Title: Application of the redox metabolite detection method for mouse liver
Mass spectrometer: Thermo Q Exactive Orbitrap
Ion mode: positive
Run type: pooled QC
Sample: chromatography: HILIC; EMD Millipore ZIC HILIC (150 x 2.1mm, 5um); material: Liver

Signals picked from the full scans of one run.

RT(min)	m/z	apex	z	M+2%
15.81	136.076	2.0e4	-	-
15.81	708.488	1.7e4	-	-
15.81	318.900	1.6e4	-	-
15.81	193.122	1.4e4	-	-
15.81	193.159	1.2e4	-	-
15.83	151.075	2.2e4	-	-
15.83	194.154	1.8e4	-	-
15.83	230.140	1.7e4	-	-
15.86	98.984	3.2e4	-	-
15.86	203.223	2.1e4	-	-
15.86	157.086	2.1e4	-	-
15.86	418.893	1.9e4	-	-
15.86	208.118	1.7e4	-	-
15.86	211.097	1.5e4	-	-
15.86	155.047	1.5e4	-	-
15.86	162.112	1.4e4	-	-
15.88	126.055	5.1e4	-	-
15.88	130.933	4.4e4	-	-
15.88	79.021	2.1e4	-	-
15.88	121.076	1.8e4	-	-
15.88	191.128	1.8e4	-	-
15.88	262.165	1.6e4	-	-
15.88	200.128	1.6e4	-	-
15.88	284.867	1.4e4	-	-
15.93	144.102	2.1e4	-	-
15.93	221.138	2.0e4	-	-
15.93	159.157	1.9e4	-	-
15.93	335.907	1.6e4	-	-
15.93	160.181	1.4e4	-	-
15.96	159.100	1.9e4	-	-
15.96	184.133	1.8e4	-	-
15.96	189.149	1.7e4	-	-
15.96	175.112	1.4e4	-	-
15.96	187.945	1.1e4	-	-
15.98	194.175	2.2e4	-	-
15.98	148.025	2.1e4	-	-
15.98	449.366	1.9e4	-	-
15.98	201.160	1.4e4	-	-
15.98	161.093	1.2e4	-	-
16.01	292.908	2.0e4	-	-
16.01	374.856	1.9e4	-	-
16.01	453.902	1.7e4	-	-
16.01	294.206	1.7e4	-	-
16.01	358.980	1.3e4	-	-
16.03	74.099	2.7e4	-	-
16.03	409.183	1.8e4	-	-
16.03	156.991	1.6e4	-	-
16.03	343.895	1.3e4	-	-
16.06	125.038	2.3e4	-	-
16.06	342.861	2.1e4	-	-
16.06	212.165	1.9e4	-	-
16.06	145.122	1.3e4	-	-
16.08	126.091	2.5e4	-	-
16.08	195.138	1.6e4	-	-
16.08	234.134	1.4e4	-	-
16.11	100.039	1.7e4	-	-
16.11	227.200	1.7e4	-	-
16.11	127.087	1.4e4	-	-
16.11	417.238	1.4e4	-	-
16.11	173.081	1.2e4	-	-
16.13	96.044	1.7e4	-	-
16.13	166.046	1.6e4	-	-
16.13	279.180	1.4e4	-	-
16.16	314.146	2.0e4	-	-
16.16	408.272	1.9e4	-	-
16.16	230.175	1.8e4	-	-
16.16	550.217	1.7e4	-	-
16.16	203.143	1.6e4	-	-
16.16	309.227	1.6e4	-	-
16.16	412.850	1.5e4	-	-
16.16	256.175	1.5e4	-	-
16.16	193.159	1.1e4	-	-
16.18	405.299	2.0e4	-	-
16.18	193.134	1.7e4	-	-
16.18	120.089	1.7e4	-	-
16.18	136.112	1.6e4	-	-
16.18	197.117	1.5e4	-	-
16.18	327.252	1.5e4	-	-
16.21	187.097	1.7e4	-	-
16.21	261.946	1.7e4	-	-
16.23	137.096	2.1e4	-	-
16.23	111.055	1.9e4	-	-
16.23	453.902	1.8e4	-	-
16.23	146.081	1.7e4	-	-
16.23	340.882	1.6e4	-	-
16.26	251.978	1.9e4	-	-
16.26	124.059	1.9e4	-	-
16.26	284.867	1.8e4	-	-
16.28	413.884	2.9e4	-	-
16.28	468.389	2.2e4	-	-
16.28	435.300	1.9e4	-	-
16.28	512.415	1.9e4	-	-
16.28	166.064	1.8e4	-	-
16.28	254.175	1.7e4	-	-
16.28	208.133	1.7e4	-	-
16.28	499.204	1.6e4	-	-
16.28	570.457	1.5e4	-	-
16.28	239.102	1.5e4	-	-
16.28	556.441	1.4e4	-	-
16.28	155.047	1.4e4	-	-
16.28	292.908	1.4e4	-	-
16.28	124.112	1.4e4	-	-
16.28	145.122	1.3e4	-	-
16.31	98.984	4.2e4	-	-
16.31	251.047	2.4e4	-	-
16.31	305.268	2.1e4	-	-
16.31	166.098	1.9e4	-	-
16.31	88.112	1.7e4	-	-
16.31	488.300	1.6e4	-	-
16.31	221.074	1.5e4	-	-
16.33	437.345	1.5e4	-	-
16.33	114.055	1.5e4	-	-
16.36	112.076	1.4e4	-	-
16.36	201.160	1.4e4	-	-
16.36	170.154	1.4e4	-	-
16.38	409.183	1.4e4	-	-
16.38	161.092	1.4e4	-	-
16.38	277.923	1.3e4	-	-
16.41	686.200	2.4e4	-	-
16.41	166.086	2.0e4	-	-
16.41	196.105	1.6e4	-	-
16.41	107.086	1.5e4	-	-
16.41	174.113	1.2e4	-	-
16.41	308.279	1.1e4	-	-
16.43	96.044	1.5e4	-	-
16.46	261.946	2.3e4	-	-
16.46	177.112	2.2e4	-	-
16.46	182.024	2.1e4	-	-
16.46	203.053	2.0e4	-	-
16.46	185.184	1.8e4	-	-
16.48	126.055	5.4e4	-	-
16.48	140.107	2.0e4	-	-
16.48	231.159	1.7e4	-	-
16.48	234.149	1.7e4	-	-
16.48	153.066	1.5e4	-	-
16.48	293.175	1.4e4	-	-
16.48	164.128	1.3e4	-	-
16.51	211.952	3.5e4	-	-
16.51	152.071	2.1e4	-	-
16.51	154.123	2.0e4	-	-
16.51	162.099	1.8e4	-	-
16.51	150.091	1.6e4	-	-
16.51	202.144	1.5e4	-	-
16.51	499.204	1.3e4	-	-
16.53	156.991	2.0e4	-	-
16.53	118.065	1.8e4	-	-
16.53	340.915	1.8e4	-	-
16.53	129.091	1.5e4	-	-
16.53	175.112	1.5e4	-	-
16.53	199.096	1.2e4	-	-
16.56	212.164	2.4e4	-	-
16.56	182.009	1.7e4	-	-
16.59	183.138	2.6e4	-	-
16.59	317.149	2.1e4	-	-
16.59	359.922	1.6e4	-	-
16.61	172.141	1.8e4	-	-
16.64	114.111	1.8e4	-	-
16.64	221.111	1.6e4	-	-
16.66	375.902	3.1e4	-	-
16.66	221.138	1.7e4	-	-
16.66	350.326	1.7e4	-	-
16.66	374.856	1.6e4	-	-
16.66	127.087	1.6e4	-	-
16.66	179.128	1.5e4	-	-
16.66	126.128	1.5e4	-	-
16.66	166.086	1.3e4	-	-
16.69	418.893	1.9e4	-	-
16.69	415.211	1.8e4	-	-
16.69	200.128	1.7e4	-	-
16.71	137.096	2.1e4	-	-
16.71	539.163	2.0e4	-	-
16.71	449.366	1.8e4	-	-
16.71	124.076	1.7e4	-	-
16.71	116.016	1.5e4	-	-
16.71	164.107	1.5e4	-	-
16.71	121.076	1.5e4	-	-
16.71	167.143	1.4e4	-	-
16.74	173.154	3.4e4	-	-
16.74	196.105	1.5e4	-	-
16.74	88.112	1.3e4	-	-
16.76	240.096	1.8e4	-	-
16.76	235.154	1.8e4	-	-
16.76	422.337	1.5e4	-	-
16.76	156.991	1.4e4	-	-
16.79	277.179	2.2e4	-	-
16.79	100.039	2.2e4	-	-
16.79	424.363	2.0e4	-	-
16.79	358.979	1.6e4	-	-
16.79	180.102	1.5e4	-	-
16.79	193.159	1.4e4	-	-
16.81	173.165	2.1e4	-	-
16.81	164.136	2.1e4	-	-
16.81	412.850	2.1e4	-	-
16.81	137.071	1.8e4	-	-
16.81	285.200	1.8e4	-	-
16.81	550.217	1.7e4	-	-
16.81	294.206	1.6e4	-	-
16.84	117.102	1.9e4	-	-
16.84	154.948	1.6e4	-	-
16.86	185.092	1.9e4	-	-
16.86	118.065	1.7e4	-	-
16.86	152.107	1.6e4	-	-
16.86	166.064	1.5e4	-	-
16.89	468.389	1.9e4	-	-
16.89	400.883	1.8e4	-	-
16.89	409.183	1.5e4	-	-
16.89	390.878	1.4e4	-	-
16.89	343.895	1.3e4	-	-
16.91	112.112	2.4e4	-	-
16.91	159.065	2.3e4	-	-
16.91	151.075	2.1e4	-	-
16.91	359.922	2.0e4	-	-
16.91	223.169	1.6e4	-	-
16.91	221.074	1.4e4	-	-
16.94	125.038	2.1e4	-	-
16.94	297.948	2.0e4	-	-
16.94	570.457	1.9e4	-	-
16.94	144.043	1.5e4	-	-
16.96	352.971	2.0e4	-	-
16.96	327.078	1.8e4	-	-
16.96	405.299	1.6e4	-	-
16.96	155.154	1.5e4	-	-
16.96	167.143	1.2e4	-	-
16.99	189.149	2.3e4	-	-
16.99	187.097	2.2e4	-	-
16.99	200.201	2.1e4	-	-
16.99	191.128	2.0e4	-	-
16.99	686.199	1.7e4	-	-
16.99	231.159	1.4e4	-	-
17.01	126.055	4.8e4	-	-
17.01	204.087	2.1e4	-	-
17.01	415.211	2.1e4	-	-
17.01	163.112	1.8e4	-	-
17.01	353.917	1.8e4	-	-
17.01	84.044	1.4e4	-	-
17.04	400.856	2.1e4	-	-
17.04	166.086	1.7e4	-	-
17.04	133.101	1.6e4	-	-
17.04	300.201	1.4e4	-	-
17.04	200.128	1.3e4	-	-
17.06	580.322	3.6e4	-	-
17.06	438.841	3.4e4	-	-
17.06	759.220	2.6e4	-	-
17.06	204.123	2.4e4	-	-
17.06	203.053	2.2e4	-	-
17.06	194.175	2.2e4	-	-
17.06	374.856	1.8e4	-	-
17.06	221.138	1.7e4	-	-
17.06	268.191	1.6e4	-	-
17.06	340.882	1.4e4	-	-
17.06	380.336	1.3e4	-	-
17.06	239.102	1.2e4	-	-
17.09	177.112	2.0e4	-	-
17.09	208.133	1.6e4	-	-
17.09	149.071	1.3e4	-	-
17.11	194.154	2.5e4	-	-
17.11	297.925	2.3e4	-	-
17.11	512.415	1.9e4	-	-
17.11	254.175	1.8e4	-	-
17.11	140.107	1.6e4	-	-
17.11	261.946	1.6e4	-	-
17.11	293.174	1.6e4	-	-
17.11	247.227	1.6e4	-	-
17.14	222.112	2.7e4	-	-
17.14	173.165	2.2e4	-	-
17.14	285.200	1.7e4	-	-
17.14	112.076	1.5e4	-	-
17.16	180.102	1.9e4	-	-
17.16	352.971	1.5e4	-	-
17.16	312.900	1.3e4	-	-
17.19	257.967	5.4e4	-	-
17.19	179.990	2.4e4	-	-
17.19	327.252	1.5e4	-	-
17.21	378.900	3.5e4	-	-
17.21	111.055	2.6e4	-	-
17.21	230.175	2.5e4	-	-
17.21	251.070	2.3e4	-	-
17.21	453.902	2.0e4	-	-
17.21	148.025	1.9e4	-	-
17.21	96.044	1.6e4	-	-
17.24	413.884	2.9e4	-	-
17.24	174.112	2.2e4	-	-
17.24	203.223	1.8e4	-	-
17.24	88.112	1.4e4	-	-
17.24	161.092	1.3e4	-	-
17.26	154.123	1.7e4	-	-
17.26	250.891	1.6e4	-	-
17.29	116.002	2.8e4	-	-
17.29	201.087	1.8e4	-	-
17.29	126.128	1.8e4	-	-
17.29	193.122	1.8e4	-	-
17.29	150.091	1.6e4	-	-
17.29	322.879	1.4e4	-	-
17.29	269.004	1.3e4	-	-
17.29	159.113	1.1e4	-	-
17.31	98.984	4.0e4	-	-
17.31	146.081	1.9e4	-	-
17.31	499.204	1.9e4	-	-
17.31	435.300	1.7e4	-	-
17.31	125.060	1.6e4	-	-
17.34	139.050	5.7e4	-	-
17.34	570.457	1.7e4	-	-
17.34	178.903	1.5e4	-	-
17.34	196.105	1.4e4	-	-
17.36	374.866	2.2e4	-	-
17.36	476.394	2.2e4	-	-
17.36	422.338	2.1e4	-	-
17.36	140.959	2.0e4	-	-
17.36	155.070	1.4e4	-	-
17.36	143.070	1.4e4	-	-
17.39	156.102	2.1e4	-	-
17.39	294.206	1.8e4	-	-
17.39	118.065	1.5e4	-	-
17.39	254.175	1.5e4	-	-
17.39	336.310	1.3e4	-	-
17.39	124.112	1.3e4	-	-
17.39	230.139	1.3e4	-	-
17.41	112.095	1.7e4	-	-
17.41	297.948	1.5e4	-	-
17.41	124.076	1.2e4	-	-
17.44	256.983	3.7e4	-	-
17.44	314.147	1.9e4	-	-
17.47	352.921	3.4e4	-	-
17.47	164.107	2.1e4	-	-
17.47	305.268	1.6e4	-	-
17.47	214.939	1.6e4	-	-
17.47	138.066	1.4e4	-	-
17.47	213.148	1.4e4	-	-
17.49	375.937	5.4e4	-	-
17.49	280.983	4.6e4	-	-
17.49	612.181	2.5e4	-	-
17.49	87.044	1.8e4	-	-
17.49	342.861	1.3e4	-	-
17.52	539.163	1.5e4	-	-
17.52	156.991	1.1e4	-	-
17.54	155.990	2.4e4	-	-
17.54	89.107	2.3e4	-	-
17.54	116.016	2.2e4	-	-
17.54	100.039	2.1e4	-	-
17.54	125.037	1.9e4	-	-
17.54	116.053	1.8e4	-	-
17.54	84.044	1.7e4	-	-
17.54	166.097	1.5e4	-	-
17.54	145.122	1.5e4	-	-
17.54	201.112	1.3e4	-	-
17.57	126.055	5.6e4	-	-
17.57	464.143	2.8e4	-	-
17.57	412.850	1.9e4	-	-
17.57	155.154	1.4e4	-	-
17.57	200.201	1.3e4	-	-
17.59	99.055	1.9e4	-	-
17.59	293.174	1.7e4	-	-
17.59	162.099	1.6e4	-	-
17.59	312.899	1.5e4	-	-
17.59	139.087	1.2e4	-	-
17.62	181.939	4.0e4	-	-
17.62	191.128	2.7e4	-	-
17.62	88.112	2.1e4	-	-
17.62	185.092	2.0e4	-	-
17.62	338.894	1.9e4	-	-
17.62	140.107	1.8e4	-	-
17.62	203.143	1.5e4	-	-
17.62	231.159	1.4e4	-	-
17.62	201.160	1.2e4	-	-
17.64	139.050	5.6e4	-	-
17.67	452.880	2.8e4	-	-
17.67	346.982	2.7e4	-	-
17.67	238.180	2.6e4	-	-
17.67	146.081	2.2e4	-	-
17.67	219.971	2.2e4	-	-
17.67	98.096	2.1e4	-	-
17.67	314.146	2.0e4	-	-
17.67	124.097	1.9e4	-	-
17.67	400.882	1.8e4	-	-
17.67	204.087	1.7e4	-	-
17.67	133.101	1.7e4	-	-
17.67	300.201	1.4e4	-	-
17.69	98.984	4.0e4	-	-
17.69	239.128	2.7e4	-	-
17.69	75.094	1.8e4	-	-
17.69	708.488	1.7e4	-	-
17.69	254.994	1.1e4	-	-
17.72	126.128	1.4e4	-	-
17.72	187.144	1.2e4	-	-
17.74	112.076	1.7e4	-	-
17.74	259.916	1.6e4	-	-
17.74	277.957	1.4e4	-	-
17.74	161.093	1.4e4	-	-
17.77	288.195	2.0e4	-	-
17.77	230.175	2.0e4	-	-
17.77	293.174	1.9e4	-	-
17.77	195.138	1.8e4	-	-
17.77	247.226	1.6e4	-	-
17.77	166.086	1.6e4	-	-
17.79	311.944	4.4e4	-	-
17.79	302.868	2.0e4	-	-
17.79	294.206	1.8e4	-	-
17.79	240.096	1.8e4	-	-
17.79	208.133	1.6e4	-	-
17.79	480.234	1.5e4	-	-
